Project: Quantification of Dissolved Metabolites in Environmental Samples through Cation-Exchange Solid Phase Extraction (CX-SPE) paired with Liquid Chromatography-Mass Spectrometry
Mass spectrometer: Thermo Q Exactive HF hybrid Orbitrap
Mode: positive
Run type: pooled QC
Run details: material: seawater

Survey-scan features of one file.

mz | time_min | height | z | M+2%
184.949 | 14.89 | 4.2e4 | - | -
144.935 | 14.89 | 3.9e4 | - | -
384.222 | 14.89 | 1.7e4 | - | -
190.108 | 14.89 | 1.4e4 | - | -
460.815 | 14.91 | 5.0e4 | - | -
713.875 | 14.91 | 3.0e4 | - | -
644.719 | 14.91 | 2.1e4 | - | -
638.710 | 14.91 | 1.5e4 | - | -
155.107 | 14.91 | 1.5e4 | - | -
473.976 | 14.92 | 1.2e5 | - | -
502.787 | 14.92 | 1.0e5 | - | -
278.862 | 14.92 | 9.4e4 | - | -
194.085 | 14.92 | 8.4e4 | - | -
340.866 | 14.92 | 7.9e4 | - | -
252.138 | 14.92 | 4.8e4 | - | -
384.833 | 14.92 | 4.6e4 | - | -
304.899 | 14.92 | 2.9e4 | - | -
742.686 | 14.92 | 2.8e4 | - | -
451.994 | 14.92 | 2.3e4 | - | -
737.730 | 14.92 | 2.1e4 | - | -
424.848 | 14.92 | 1.9e4 | - | -
492.325 | 14.92 | 1.8e4 | - | -
134.064 | 14.92 | 1.4e4 | - | -
257.092 | 14.94 | 1.0e5 | - | -
296.046 | 14.94 | 8.9e4 | - | -
398.812 | 14.94 | 5.7e4 | - | -
335.103 | 14.94 | 2.0e4 | - | -
722.510 | 14.94 | 1.7e4 | - | -
140.107 | 14.94 | 1.7e4 | - | -
336.181 | 14.94 | 1.5e4 | - | -
127.051 | 14.94 | 1.4e4 | - | -
536.166 | 14.95 | 1.6e4 | - | -
372.927 | 14.97 | 6.5e4 | - | -
105.045 | 14.97 | 5.8e4 | - | -
593.926 | 14.97 | 5.2e4 | - | -
213.094 | 14.97 | 4.3e4 | - | -
293.098 | 14.97 | 3.2e4 | - | -
717.909 | 14.97 | 2.9e4 | - | -
727.820 | 14.97 | 2.8e4 | - | -
397.399 | 14.97 | 1.9e4 | - | -
229.200 | 14.97 | 1.6e4 | - | -
183.965 | 14.99 | 1.2e5 | - | -
217.077 | 14.99 | 1.1e5 | - | -
252.977 | 14.99 | 1.0e5 | - | -
240.906 | 14.99 | 9.3e4 | - | -
492.877 | 14.99 | 5.9e4 | - | -
497.832 | 14.99 | 5.7e4 | - | -
290.073 | 14.99 | 5.4e4 | - | -
158.913 | 14.99 | 5.3e4 | - | -
487.921 | 14.99 | 4.8e4 | - | -
607.871 | 14.99 | 4.6e4 | - | -
248.022 | 14.99 | 4.0e4 | - | -
602.915 | 14.99 | 3.8e4 | - | -
216.079 | 14.99 | 2.7e4 | - | -
277.200 | 14.99 | 2.4e4 | - | -
343.296 | 14.99 | 2.2e4 | - | -
394.234 | 14.99 | 2.0e4 | - | -
336.327 | 14.99 | 1.9e4 | - | -
269.035 | 14.99 | 1.8e4 | - | -
597.960 | 14.99 | 1.8e4 | - | -
360.856 | 14.99 | 1.8e4 | - | -
153.077 | 14.99 | 1.8e4 | - | -
363.016 | 14.99 | 1.6e4 | - | -
335.910 | 14.99 | 1.6e4 | - | -
259.929 | 14.99 | 1.5e4 | - | -
198.186 | 14.99 | 1.4e4 | - | -
154.087 | 14.99 | 1.4e4 | - | -
612.826 | 15.00 | 4.5e4 | - | -
367.972 | 15.00 | 4.1e4 | - | -
482.966 | 15.00 | 3.1e4 | - | -
223.977 | 15.00 | 2.5e4 | - | -
504.783 | 15.00 | 2.4e4 | - | -
251.992 | 15.00 | 2.3e4 | - | -
235.951 | 15.02 | 3.1e4 | - | -
722.865 | 15.02 | 2.6e4 | - | -
182.166 | 15.02 | 1.9e4 | - | -
455.860 | 15.02 | 1.9e4 | - | -
111.081 | 15.02 | 1.4e4 | - | -
139.979 | 15.02 | 1.4e4 | - | -
377.882 | 15.03 | 6.6e4 | - | -
179.010 | 15.03 | 2.3e4 | - | -
591.404 | 15.03 | 2.3e4 | - | -
292.015 | 15.03 | 1.7e4 | - | -
280.859 | 15.03 | 1.4e4 | - | -
617.782 | 15.05 | 4.3e4 | - | -
518.762 | 15.05 | 3.5e4 | - | -
732.775 | 15.05 | 2.6e4 | - | -
458.026 | 15.05 | 1.9e4 | - | -
405.914 | 15.05 | 1.9e4 | - | -
285.964 | 15.05 | 1.9e4 | - | -
229.119 | 15.05 | 1.7e4 | - | -
257.128 | 15.05 | 1.6e4 | - | -
135.102 | 15.05 | 1.6e4 | - | -
475.972 | 15.05 | 1.6e4 | - | -
622.737 | 15.07 | 5.3e4 | - | -
183.102 | 15.07 | 1.6e4 | - | -
243.150 | 15.07 | 1.5e4 | - | -
222.951 | 15.07 | 1.5e4 | - | -
264.884 | 15.08 | 7.3e4 | - | -
580.764 | 15.08 | 2.4e4 | - | -
